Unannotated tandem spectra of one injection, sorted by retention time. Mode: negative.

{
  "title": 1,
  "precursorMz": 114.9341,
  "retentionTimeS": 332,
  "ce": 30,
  "msms": {"114.9341": 100, "97.9313": 2, "99.9260": 1}
}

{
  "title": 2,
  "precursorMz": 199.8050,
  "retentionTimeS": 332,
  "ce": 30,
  "msms": {"199.8050": 100, "162.8392": 53, "164.8362": 50, "99.9256": 2}
}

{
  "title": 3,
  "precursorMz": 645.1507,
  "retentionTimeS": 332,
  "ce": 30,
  "msms": {"171.0064": 100, "152.9958": 41, "553.2784": 33, "78.9590": 19, "378.2682": 15, "399.0799": 5}
}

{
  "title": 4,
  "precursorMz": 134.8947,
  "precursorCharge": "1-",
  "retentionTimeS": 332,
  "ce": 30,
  "msms": {"134.8946": 100, "99.9259": 1}
}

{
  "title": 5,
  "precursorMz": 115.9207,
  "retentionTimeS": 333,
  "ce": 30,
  "msms": {"115.9207": 100, "99.9257": 6}
}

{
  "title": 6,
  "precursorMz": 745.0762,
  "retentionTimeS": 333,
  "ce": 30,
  "msms": {"255.2330": 100, "279.2330": 97, "281.2487": 34, "283.2638": 22, "152.9960": 19, "253.2171": 12, "100.9337": 10, "284.2682": 9, "282.2523": 5, "116.9291": 4}
}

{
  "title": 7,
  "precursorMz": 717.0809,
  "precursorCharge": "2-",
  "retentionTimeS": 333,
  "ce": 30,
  "msms": {"255.2330": 100, "281.2488": 44, "680.6171": 24, "152.9958": 19, "256.2366": 17, "241.2167": 12, "681.6222": 10, "460.2834": 9, "282.2509": 7, "381.1732": 4}
}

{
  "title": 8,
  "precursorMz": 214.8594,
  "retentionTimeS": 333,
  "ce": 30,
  "msms": {"214.8592": 100, "197.8566": 92, "116.9285": 29, "114.9342": 19}
}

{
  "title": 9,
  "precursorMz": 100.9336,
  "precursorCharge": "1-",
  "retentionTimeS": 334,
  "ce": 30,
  "msms": {"100.9336": 100, "99.9259": 1}
}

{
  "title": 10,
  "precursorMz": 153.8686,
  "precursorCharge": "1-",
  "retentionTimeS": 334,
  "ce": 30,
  "msms": {"153.8686": 100, "62.9080": 1}
}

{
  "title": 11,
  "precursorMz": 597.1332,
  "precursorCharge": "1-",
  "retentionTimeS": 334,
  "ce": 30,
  "msms": {"116.9286": 100, "226.9609": 78, "431.0919": 70, "179.7889": 53, "192.0726": 53, "215.1681": 52, "176.0895": 51}
}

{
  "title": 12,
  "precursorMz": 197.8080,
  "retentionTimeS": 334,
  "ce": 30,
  "msms": {"197.8080": 100, "162.8391": 73, "160.8421": 27}
}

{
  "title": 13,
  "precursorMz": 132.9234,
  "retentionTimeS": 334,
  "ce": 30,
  "msms": {"115.9207": 100, "132.9233": 34, "100.9336": 26}
}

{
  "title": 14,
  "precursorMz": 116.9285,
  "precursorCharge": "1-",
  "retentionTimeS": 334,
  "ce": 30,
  "msms": {"116.9286": 100, "99.9258": 2}
}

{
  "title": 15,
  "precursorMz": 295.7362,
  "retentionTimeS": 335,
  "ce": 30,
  "msms": {"134.8947": 100, "277.2176": 6, "132.9003": 4}
}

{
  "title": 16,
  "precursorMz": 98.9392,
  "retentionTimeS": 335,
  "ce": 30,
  "msms": {"98.9391": 100, "55.0189": 1, "71.0137": 1}
}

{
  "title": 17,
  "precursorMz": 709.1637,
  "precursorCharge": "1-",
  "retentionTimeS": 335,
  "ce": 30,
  "msms": {"241.2172": 100, "255.2332": 95, "256.2363": 89, "242.2206": 63, "523.1130": 62, "443.0866": 58, "403.0765": 34, "463.0932": 28, "363.0611": 27, "423.0799": 26, "152.9963": 26, "226.9543": 20, "383.0681": 20, "483.0992": 17, "543.1192": 15, "78.9592": 13, "411.3836": 13, "343.0558": 12, "662.6108": 12, "271.2279": 11, "116.9291": 10, "227.2029": 10, "472.9884": 9, "444.1024": 7, "243.2278": 7, "289.1395": 7}
}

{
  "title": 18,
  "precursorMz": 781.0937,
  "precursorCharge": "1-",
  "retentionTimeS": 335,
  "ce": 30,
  "msms": {"116.9285": 100}
}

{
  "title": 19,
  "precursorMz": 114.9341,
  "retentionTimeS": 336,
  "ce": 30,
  "msms": {"114.9340": 100, "97.9313": 2, "99.9261": 1}
}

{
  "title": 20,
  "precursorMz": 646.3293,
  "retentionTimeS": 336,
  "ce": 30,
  "msms": {"171.0064": 100, "646.3287": 79, "152.9958": 37, "78.9589": 26, "554.2822": 20, "553.2811": 12, "379.2716": 9, "172.0098": 8, "588.4647": 8, "96.9696": 6, "378.2685": 6}
}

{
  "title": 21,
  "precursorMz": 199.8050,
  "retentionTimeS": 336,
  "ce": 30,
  "msms": {"199.8049": 100, "162.8392": 53, "164.8361": 47, "99.9257": 2}
}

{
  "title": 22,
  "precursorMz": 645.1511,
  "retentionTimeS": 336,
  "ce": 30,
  "msms": {"171.0064": 100, "152.9958": 41, "553.2784": 33, "378.2679": 20, "78.9590": 19, "379.2721": 5}
}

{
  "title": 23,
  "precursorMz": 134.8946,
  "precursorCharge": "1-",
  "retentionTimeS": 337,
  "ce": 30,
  "msms": {"134.8946": 100, "134.8659": 4, "135.0310": 1, "134.9217": 1, "134.0470": 1, "134.9157": 1}
}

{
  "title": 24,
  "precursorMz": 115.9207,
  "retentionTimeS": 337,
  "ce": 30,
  "msms": {"115.9207": 100, "99.9258": 6}
}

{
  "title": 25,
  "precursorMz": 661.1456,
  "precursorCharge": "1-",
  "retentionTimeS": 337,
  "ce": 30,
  "msms": {"331.0375": 100, "364.2522": 95, "241.2165": 90, "78.9591": 85, "152.9959": 76, "351.0420": 69, "171.0063": 69, "475.0966": 69, "103.0403": 65, "226.9505": 64, "495.1026": 57, "602.4800": 56, "415.0787": 51, "435.0775": 50, "628.4608": 43, "255.2326": 40, "231.7809": 39, "589.0937": 35, "84.9690": 31}
}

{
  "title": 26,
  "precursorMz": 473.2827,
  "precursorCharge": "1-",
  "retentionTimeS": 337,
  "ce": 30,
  "msms": {"473.2824": 100, "100.9901": 1, "97.9855": 1, "132.0095": 1}
}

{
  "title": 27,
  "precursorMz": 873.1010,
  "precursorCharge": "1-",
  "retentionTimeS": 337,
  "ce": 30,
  "msms": {"100.9336": 100, "144.9234": 28}
}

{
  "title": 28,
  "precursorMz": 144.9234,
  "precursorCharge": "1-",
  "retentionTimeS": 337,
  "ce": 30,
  "msms": {"100.9336": 100}
}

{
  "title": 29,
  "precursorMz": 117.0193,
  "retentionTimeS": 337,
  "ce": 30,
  "msms": {"99.9257": 100}
}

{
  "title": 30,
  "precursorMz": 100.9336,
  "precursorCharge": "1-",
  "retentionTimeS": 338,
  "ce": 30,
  "msms": {"100.9335": 100, "99.9257": 2}
}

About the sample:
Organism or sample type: Lacticaseibacillus casei
Mass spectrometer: Thermo Orbitrap Exploris 120
Study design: Evolved and wild-type Lacticaseibacillus casei were exposed to hydrogen peroxide oxidative stress for 2 hours. Untargeted metabolomics compared the metabolic pathways of the two strains in positive and negative ion modes.
Method: negative ion mode, reversed phase
Material: bacterial cells
Time: 2 hours
Medium: MRS
Treatment: hydrogen peroxide oxidative stress
Dose: 1.5 mM
Genotype: wild type
Study: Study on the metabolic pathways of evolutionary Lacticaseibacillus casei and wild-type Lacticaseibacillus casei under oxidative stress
